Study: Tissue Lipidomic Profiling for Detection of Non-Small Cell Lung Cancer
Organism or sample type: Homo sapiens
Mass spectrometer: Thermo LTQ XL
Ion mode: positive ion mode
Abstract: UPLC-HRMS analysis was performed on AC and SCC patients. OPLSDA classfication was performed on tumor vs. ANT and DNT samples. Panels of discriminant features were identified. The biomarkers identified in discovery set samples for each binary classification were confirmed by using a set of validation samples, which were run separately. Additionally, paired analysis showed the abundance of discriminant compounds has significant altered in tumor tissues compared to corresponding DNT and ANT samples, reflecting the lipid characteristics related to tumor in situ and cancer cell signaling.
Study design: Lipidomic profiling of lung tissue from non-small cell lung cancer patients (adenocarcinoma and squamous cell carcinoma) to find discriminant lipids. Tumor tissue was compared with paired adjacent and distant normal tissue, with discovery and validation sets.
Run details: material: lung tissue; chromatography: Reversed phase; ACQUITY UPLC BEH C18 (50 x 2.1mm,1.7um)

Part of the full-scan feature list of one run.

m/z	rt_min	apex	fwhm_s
733.5910	13.09	1.5e6	20
813.5384	13.09	1.3e6	9
803.6709	13.09	8.0e5	8
654.5660	13.09	6.8e5	18
215.1641	13.09	5.3e5	13
954.7236	13.13	1.9e6	28
136.0215	13.13	7.7e5	144
104.1154	13.13	4.6e5	16
994.7158	13.15	7.2e5	12
312.1916	13.15	6.2e5	14
108.0798	13.15	6.1e5	7
108.1912	13.15	5.4e5	13
649.6329	13.17	8.5e5	21
774.5983	13.17	7.8e5	43
166.0262	13.17	4.4e5	17
298.2740	13.19	6.7e5	8
203.9197	13.19	4.6e5	30
974.7403	13.20	3.6e6	28
826.6272	13.20	1.1e6	13
108.0799	13.20	5.9e5	12
577.5746	13.22	5.0e6	19
196.9143	13.22	2.6e6	21
845.7140	13.22	1.8e6	14
788.2781	13.22	1.4e6	20
197.1651	13.22	1.2e6	24
893.6836	13.24	1.3e6	15
787.0612	13.24	1.3e6	21
928.7099	13.24	8.8e5	24
836.6165	13.24	5.9e5	24
946.7186	13.26	6.5e6	14
828.6832	13.26	2.6e6	13
680.5809	13.26	8.2e5	18
261.2422	13.26	7.3e5	31
846.7163	13.28	9.9e5	15
184.0688	13.28	5.7e5	10
814.7511	13.30	3.1e6	14
813.7873	13.30	2.7e6	9
866.6629	13.30	2.0e6	17
633.6368	13.30	7.7e5	8
817.6491	13.32	7.3e6	21
827.6748	13.32	5.3e6	16
808.6648	13.32	4.8e6	23
892.6771	13.32	1.6e6	21
650.6443	13.32	1.2e6	12
688.5868	13.32	1.1e6	14
864.6848	13.32	1.0e6	17
610.5917	13.32	1.0e6	14
186.0436	13.32	8.4e5	27
279.1589	13.32	7.1e5	17
657.2338	13.32	7.0e5	21
638.6092	13.32	6.6e5	17
782.6493	13.34	6.5e6	13
264.2684	13.34	2.5e6	18
813.0640	13.34	1.2e6	10
918.6934	13.34	1.1e6	10
812.6982	13.34	1.1e6	6
226.1202	13.34	1.1e6	23
787.0775	13.34	1.0e6	20
843.6974	13.34	9.7e5	14
274.0920	13.34	8.3e5	18
338.3306	13.34	7.0e5	18
136.0215	13.34	5.2e5	10
284.3309	13.34	4.5e5	7
819.6906	13.36	3.3e6	19
678.6499	13.36	2.0e6	16
312.3622	13.36	6.5e5	14
184.0690	13.36	4.5e5	7
704.6661	13.38	3.8e6	17
858.6215	13.38	1.6e6	34
698.2549	13.38	1.5e6	13
699.2553	13.38	1.3e6	13
762.6347	13.38	1.2e6	10
771.6383	13.38	1.2e6	15
646.5549	13.38	8.9e5	18
616.5634	13.38	8.1e5	12
521.5122	13.38	8.1e5	30
578.5230	13.38	7.4e5	21
784.6136	13.38	7.2e5	10
103.1121	13.40	7.0e6	20
868.6778	13.40	5.6e6	13
642.5792	13.40	2.3e6	14
293.2108	13.40	2.0e6	15
838.6708	13.40	1.8e6	9
684.5678	13.40	1.6e6	14
696.5928	13.40	1.4e6	9
761.2183	13.40	1.1e6	19
782.5697	13.40	9.0e5	14
755.5738	13.40	8.8e5	25
682.6334	13.40	8.7e5	8
807.6079	13.40	8.5e5	16
407.3322	13.40	7.0e5	15
836.6159	13.40	6.9e5	14
817.6798	13.42	7.3e6	7
668.5942	13.42	6.8e6	16
749.6238	13.42	5.5e6	15
718.5372	13.42	2.0e6	34
758.6010	13.42	1.2e6	21
311.2216	13.42	9.4e5	20
676.5860	13.42	9.1e5	13
721.5581	13.42	7.8e5	24
356.3521	13.42	7.3e5	21
269.2109	13.42	6.8e5	9
312.1915	13.42	6.6e5	20
422.3028	13.42	5.6e5	9
144.1382	13.42	5.2e5	12
842.6622	13.44	6.8e6	22
672.6282	13.44	3.3e6	12
442.4000	13.44	1.7e6	34
1110.7832	13.44	9.3e5	7
262.2526	13.44	6.7e5	7
656.6196	13.44	6.6e5	7
716.5576	13.44	5.5e5	14
792.6688	13.46	7.9e6	12
850.6301	13.46	4.4e6	10
748.5828	13.46	4.0e6	18
801.6184	13.46	3.2e6	10
719.5769	13.46	2.7e6	27
764.6056	13.46	2.3e6	32
629.5509	13.46	1.7e6	14
814.5593	13.46	1.4e6	36
632.5963	13.46	1.2e6	16
654.6167	13.46	1.0e6	12
834.6361	13.46	9.6e5	7
714.6034	13.46	9.1e5	27
896.7076	13.46	9.0e5	14
650.6072	13.46	8.9e5	7
391.2839	13.46	8.9e5	29
738.5437	13.46	7.7e5	9
732.5518	13.46	6.8e5	23
655.5668	13.46	6.2e5	12
663.5739	13.47	5.8e6	15
902.6989	13.47	4.7e6	9
1122.7866	13.47	2.6e6	9
770.6055	13.47	1.2e6	29
669.5423	13.47	1.0e6	13
976.7297	13.47	9.8e5	5
822.6357	13.47	9.7e5	10
798.6356	13.47	8.6e5	22
667.5277	13.47	8.2e5	6
1109.7728	13.47	8.1e5	13
762.5284	13.47	7.9e5	28
215.1641	13.47	7.6e5	17
670.6004	13.47	7.0e5	12
744.5894	13.49	3.9e6	13
753.5619	13.49	3.7e6	32
604.5989	13.49	3.7e6	16
818.5905	13.49	3.6e6	34
774.6345	13.49	3.5e6	15
806.6469	13.49	3.2e6	7
894.6947	13.49	2.9e6	10
794.6050	13.49	1.8e6	10
832.6604	13.49	1.6e6	7
726.5417	13.49	1.3e6	28
670.6331	13.49	1.1e6	9
849.7051	13.49	1.0e6	8
631.5651	13.49	1.0e6	8
795.5670	13.49	9.6e5	13
1135.7888	13.49	8.9e5	10
295.2266	13.49	7.9e5	25
773.6227	13.49	7.8e5	36
705.5605	13.49	7.7e5	8
643.5266	13.49	7.3e5	8
290.2687	13.49	6.9e5	7
763.6033	13.51	7.3e6	36
698.6078	13.51	4.3e6	8
844.6063	13.51	3.4e6	34
747.6083	13.51	3.1e6	34
796.6214	13.51	1.8e6	24
336.3260	13.51	6.9e5	22
797.5890	13.51	6.3e5	20
877.6479	13.51	5.0e5	5
720.5887	13.53	6.6e6	30
102.0918	13.53	5.0e6	45
928.7573	13.53	2.0e6	13
926.7421	13.53	1.5e6	14
742.5381	13.53	9.0e5	29
654.6402	13.53	7.7e5	7
277.2162	13.53	5.1e5	5
661.6099	13.55	2.8e6	8
596.5972	13.55	2.7e6	15
898.6508	13.55	2.6e6	9
703.5451	13.55	2.0e6	31
896.6358	13.55	2.0e6	9
794.5641	13.55	1.9e6	21
508.5449	13.55	1.7e6	7
613.5583	13.55	9.1e5	21
566.5500	13.55	7.8e5	24
660.6024	13.55	6.4e5	7
445.3673	13.55	4.8e5	8
666.6385	13.57	5.2e6	13
859.7264	13.57	3.1e6	10
868.6039	13.57	1.3e6	16
740.6323	13.57	1.0e6	37
551.5030	13.57	8.2e5	30
856.6789	13.57	7.2e5	7
361.2735	13.57	7.1e5	16
800.6160	13.59	7.3e6	17
185.0766	13.59	2.3e6	51
851.6713	13.59	1.2e6	32
184.0776	13.59	5.7e5	12
960.7348	13.61	2.9e6	10
200.4181	13.61	2.7e6	10
200.6689	13.61	1.2e6	9
840.6427	13.63	1.7e6	15
840.5736	13.63	1.0e6	29
685.2031	13.63	7.4e5	34
123.0554	13.63	6.7e5	12
284.3310	13.63	5.8e5	10
640.6227	13.65	2.8e6	12
652.6246	13.65	1.2e6	12
822.6827	13.65	9.4e5	16
366.1393	13.65	8.6e5	7
820.5967	13.65	7.4e5	16
684.2028	13.65	7.4e5	28
853.7205	13.65	5.5e5	7
642.6171	13.67	3.2e6	12
830.6859	13.67	3.1e6	6
786.6565	13.67	2.5e6	15
910.7491	13.67	1.7e6	14
745.5567	13.67	1.6e6	35
849.6808	13.67	1.4e6	16
678.6445	13.67	1.0e6	12
1152.7945	13.67	9.8e5	8
737.6125	13.67	8.7e5	27
775.6644	13.67	4.8e5	6
656.5951	13.69	7.8e6	9
660.6280	13.69	7.2e6	12
904.7137	13.69	6.4e6	12
692.6663	13.69	2.5e6	19
788.5436	13.69	1.7e6	36
638.6074	13.69	1.6e6	10
293.2110	13.69	1.0e6	21
723.6592	13.69	8.5e5	32
340.3482	13.69	6.2e5	12
846.7024	13.71	3.9e6	7
635.5007	13.71	3.3e6	8
696.5925	13.71	1.8e6	13
920.7529	13.71	1.3e6	10
719.6289	13.71	1.3e6	28
360.3621	13.71	8.1e5	34
771.5715	13.71	7.3e5	10
764.6391	13.73	6.6e6	44
605.5499	13.73	4.4e6	10
664.6226	13.73	3.8e6	12
668.5937	13.73	3.8e6	10
990.7455	13.73	2.7e6	8
739.6273	13.73	2.5e6	45
630.5794	13.73	1.9e6	10
723.5091	13.73	1.7e6	17
736.6075	13.73	1.5e6	25
682.6106	13.73	1.4e6	3
754.6171	13.73	9.7e5	42
684.5693	13.73	9.2e5	8
911.7507	13.73	8.9e5	10
597.5457	13.73	7.6e5	5
710.6480	13.73	7.5e5	6
677.5831	13.73	7.4e5	19
575.5027	13.73	6.1e5	8
784.6209	13.74	6.7e6	9
808.6206	13.74	5.6e6	8
341.3047	13.74	4.3e6	10
313.2734	13.74	3.3e6	10
732.5879	13.74	3.0e6	10
661.5161	13.74	2.4e6	6
339.2892	13.74	2.4e6	9
752.6382	13.74	1.7e6	16
824.6992	13.74	1.4e6	9
651.6477	13.74	1.4e6	7
779.6579	13.74	1.4e6	48
814.6268	13.74	1.3e6	19
522.5971	13.74	1.1e6	28
548.5396	13.74	1.1e6	16
693.6137	13.74	1.0e6	9
778.5735	13.74	1.0e6	35
733.6447	13.74	1.0e6	30
876.7259	13.74	8.8e5	9
875.7115	13.74	6.8e5	10
625.6318	13.74	6.5e5	6
101.0965	13.74	6.3e5	12
122.0813	13.76	6.0e6	13
930.7743	13.76	4.1e6	10
838.6311	13.76	3.2e6	9
1118.7932	13.76	2.1e6	7
667.5270	13.76	1.1e6	10
724.6223	13.76	1.1e6	6
279.2319	13.76	7.5e5	7
735.6597	13.76	7.4e5	43
130.1590	13.76	7.3e5	36
610.5400	13.76	7.1e5	36
548.3766	13.76	6.4e5	7
830.7109	13.78	8.1e6	7
880.7098	13.78	8.1e6	17
904.7583	13.78	4.9e6	12
820.6629	13.78	4.4e6	6
684.6494	13.78	4.3e6	7
633.6362	13.78	4.1e6	10
666.6027	13.78	3.9e6	7
406.3290	13.78	3.1e6	14
902.7411	13.78	2.6e6	21
780.6331	13.78	2.3e6	31
721.6440	13.78	1.9e6	28
580.6023	13.78	1.9e6	6
709.6449	13.78	1.4e6	28
878.7398	13.78	1.3e6	12
882.7209	13.78	1.2e6	9
929.7615	13.78	1.1e6	13
619.6205	13.78	1.1e6	5
651.5673	13.78	1.1e6	12
565.5664	13.78	1.0e6	13
598.5766	13.78	9.7e5	27
662.6407	13.78	9.0e5	7
935.7306	13.78	7.5e5	9
722.5982	13.78	7.4e5	12
669.5403	13.78	7.2e5	8
445.3677	13.78	6.6e5	9
844.6778	13.80	7.9e6	9
810.6367	13.80	7.3e6	8
860.6362	13.80	6.5e6	8
365.1052	13.80	2.4e6	13
668.6543	13.80	1.6e6	6
920.7072	13.80	1.2e6	14
712.6084	13.80	9.6e5	16
682.5985	13.80	9.2e5	6
789.5494	13.80	8.7e5	36
734.6016	13.80	8.3e5	8
836.6392	13.80	7.6e5	7
692.6161	13.80	7.5e5	6
870.6928	13.82	6.5e6	16
818.6627	13.84	3.6e6	6
185.0572	13.84	3.5e6	15
874.7523	13.84	9.6e5	13
384.3342	13.84	7.9e5	31
162.1546	13.84	5.7e5	12
957.7407	13.86	1.3e6	9
226.1201	13.86	1.0e6	27
108.3040	13.86	6.6e5	13
151.0613	13.86	5.1e5	10
203.9221	13.88	5.3e6	12
204.1729	13.88	2.0e6	13
613.6115	13.88	1.1e6	14
835.1749	13.88	9.0e5	7
124.9999	13.90	5.2e6	11
159.0415	13.90	2.8e6	15
873.7513	13.90	1.6e6	12
895.6980	13.90	1.4e6	13
816.0641	13.90	1.3e6	12
674.6438	13.92	7.7e6	12
656.6325	13.92	4.2e6	12
264.2682	13.92	3.4e6	27
896.7085	13.92	2.6e6	20
866.6991	13.92	2.3e6	10
625.6241	13.92	1.9e6	5
815.8467	13.92	1.7e6	12
956.7372	13.92	1.5e6	15
836.6504	13.92	9.9e5	7
815.8908	13.92	7.8e5	9
644.5946	13.94	5.4e6	27
772.2733	13.94	2.3e6	10
654.6382	13.94	2.1e6	13
586.5909	13.94	1.5e6	9
660.5693	13.94	9.8e5	17
851.6743	13.94	9.5e5	7
680.6660	13.96	3.2e6	20
612.6076	13.96	1.9e6	14
652.6222	13.96	1.4e6	8
696.6243	13.96	9.2e5	12
639.5740	13.96	8.5e5	26
826.6266	13.96	5.6e5	6
798.6393	13.96	5.4e5	12
706.6813	13.98	7.7e6	20
929.7614	13.98	1.4e6	8
693.6653	13.98	8.7e5	6
845.7135	13.98	8.5e5	6
1151.8189	13.98	6.0e5	9
749.5459	13.98	5.7e5	23
521.5117	13.98	5.5e5	8
852.6458	14.00	6.6e6	7
906.7286	14.00	3.8e6	14
760.6429	14.00	3.6e6	13
686.5836	14.00	3.1e6	14
722.5067	14.00	2.0e6	14
774.6574	14.00	1.9e6	13
877.7266	14.00	1.6e6	27
769.7020	14.00	1.4e6	20
482.9533	14.00	1.1e6	7
898.7151	14.00	7.3e5	13
304.2996	14.00	6.9e5	9
776.6153	14.00	6.5e5	13
297.2423	14.00	4.9e5	12
738.6232	14.02	4.8e6	44
799.6667	14.02	3.7e6	22
900.6662	14.02	1.2e6	13
689.6436	14.02	1.1e6	13
262.2526	14.02	1.0e6	12
698.6060	14.02	8.7e5	15
685.6526	14.02	7.6e5	12
834.6777	14.04	5.9e6	13
645.5975	14.04	2.6e6	14
910.7498	14.04	1.8e6	14
922.7689	14.04	1.3e6	14
